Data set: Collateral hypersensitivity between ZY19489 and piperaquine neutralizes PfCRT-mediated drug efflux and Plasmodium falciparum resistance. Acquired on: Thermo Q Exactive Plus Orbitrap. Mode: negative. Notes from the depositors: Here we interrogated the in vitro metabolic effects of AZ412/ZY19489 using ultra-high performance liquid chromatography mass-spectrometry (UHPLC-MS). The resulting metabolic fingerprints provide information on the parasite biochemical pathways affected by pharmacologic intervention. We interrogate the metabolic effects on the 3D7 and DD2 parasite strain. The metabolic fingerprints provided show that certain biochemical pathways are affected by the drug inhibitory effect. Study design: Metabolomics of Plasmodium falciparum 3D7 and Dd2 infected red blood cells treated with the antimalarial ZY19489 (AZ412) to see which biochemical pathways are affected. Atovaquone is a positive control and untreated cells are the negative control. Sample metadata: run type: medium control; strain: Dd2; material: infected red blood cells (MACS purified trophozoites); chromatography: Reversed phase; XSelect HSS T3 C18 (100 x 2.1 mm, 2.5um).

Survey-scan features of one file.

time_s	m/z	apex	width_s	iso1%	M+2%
1195	445.321	1.7e5	11	-	-
1195	350.175	1.7e5	9	-	-
1195	329.209	1.2e5	4	-	-
1195	311.187	1.1e5	4	-	-
1195	542.367	9.0e4	2	-	-
1195	374.211	8.8e4	19	-	-
1195	627.533	8.8e4	2	-	-
1195	356.318	8.5e4	5	-	-
1195	277.192	7.9e4	21	-	-
1195	514.372	7.7e4	3	-	-
1195	326.350	7.7e4	3	-	-
1195	421.272	5.2e5	6	23	-
1195	439.355	5.2e5	11	25	-
1195	487.301	3.3e5	4	21	-
1195	328.250	2.5e5	6	-	-
1195	342.265	1.5e5	7	-	-
1195	486.305	1.5e5	4	-	-
1195	463.283	9.2e4	49	-	-
1195	389.319	8.7e4	3	-	-
1195	311.206	6.9e4	7	-	-
1195	340.233	6.8e4	2	-	-
1196	313.250	6.7e5	5	19	-
1196	413.275	8.1e4	8	-	-
1196	314.234	3.8e5	6	18	-
1196	263.213	3.4e5	5	-	-
1196	557.491	3.2e5	4	34	-
1196	290.190	1.8e5	5	-	-
1196	544.434	1.7e5	3	-	-
1196	554.418	1.1e5	3	-	-
1196	258.208	9.1e4	4	-	-
1197	485.397	3.8e5	3	28	-
1197	525.392	2.5e5	5	-	-
1197	350.217	2.4e5	6	-	-
1197	422.340	2.0e5	5	-	-
1197	501.392	1.6e5	5	-	-
1197	499.376	1.6e5	5	-	-
1197	515.407	1.6e5	7	-	-
1197	553.423	1.4e5	4	-	-
1197	531.402	1.4e5	5	-	-
1197	540.402	1.3e5	4	-	-
1197	415.238	1.2e5	34	-	-
1197	494.397	1.1e5	7	-	-
1197	443.350	8.9e4	11	-	-
1197	397.299	8.7e4	2	-	-
1197	600.460	8.5e4	2	-	-
1197	866.476	8.5e4	2	-	-
1197	251.166	8.3e4	7	-	-
1197	381.313	8.0e4	7	-	-
1197	495.381	7.7e4	3	-	-
1197	499.412	7.3e4	6	-	-
1197	424.355	7.0e4	5	-	-
1198	312.180	5.7e5	6	14	-
1198	317.201	5.7e5	5	17	35
1198	513.392	5.2e5	6	29	-
1198	512.408	5.2e5	4	29	-
1198	503.408	4.3e5	3	28	-
1198	350.234	4.3e5	44	-	-
1198	483.343	4.1e5	4	24	-
1198	386.211	3.4e5	7	24	32
1198	410.256	3.4e5	38	23	-
1198	390.266	2.7e5	9	-	-
1198	514.423	2.5e5	4	31	-
1198	291.198	2.2e5	5	-	-
1198	319.216	2.0e5	7	-	-
1198	596.465	1.8e5	5	-	-
1198	250.182	1.7e5	7	-	-
1198	581.418	1.7e5	4	-	-
1198	334.209	1.7e5	5	-	-
1198	326.165	1.7e5	5	-	-
1198	584.466	1.7e5	5	-	-
1198	349.222	1.4e5	7	-	-
1198	583.434	1.4e5	4	-	-
1198	582.450	1.3e5	5	-	-
1198	459.345	1.3e5	5	-	-
1198	389.303	1.3e5	5	-	-
1198	288.135	1.2e5	4	-	-
1198	529.387	1.1e5	5	-	-
1198	540.439	1.0e5	5	-	-
1198	598.445	9.2e4	4	-	-
1198	542.418	9.0e4	3	-	-
1198	624.461	8.9e4	3	-	-
1198	364.194	8.5e4	3	-	-
1198	580.434	7.7e4	3	-	-
1198	510.392	7.5e4	3	-	-
1198	363.197	6.8e4	2	-	-
1198	511.376	3.1e5	5	36	-
1198	365.282	2.9e5	7	21	-
1198	426.323	1.5e5	6	-	-
1198	316.229	9.6e4	9	-	-
1198	471.362	9.5e4	5	-	-
1198	556.434	8.9e4	3	-	-
1198	472.384	7.4e4	5	-	-
1199	586.481	9.7e4	3	-	-
1199	321.255	9.2e4	26	-	-
1199	307.156	7.7e4	5	-	-
1199	568.433	7.6e4	5	-	-
1200	256.192	6.5e5	10	17	-
1200	279.245	5.1e5	5	17	-
1200	487.413	4.0e5	4	26	-
1200	471.381	2.5e5	9	-	-
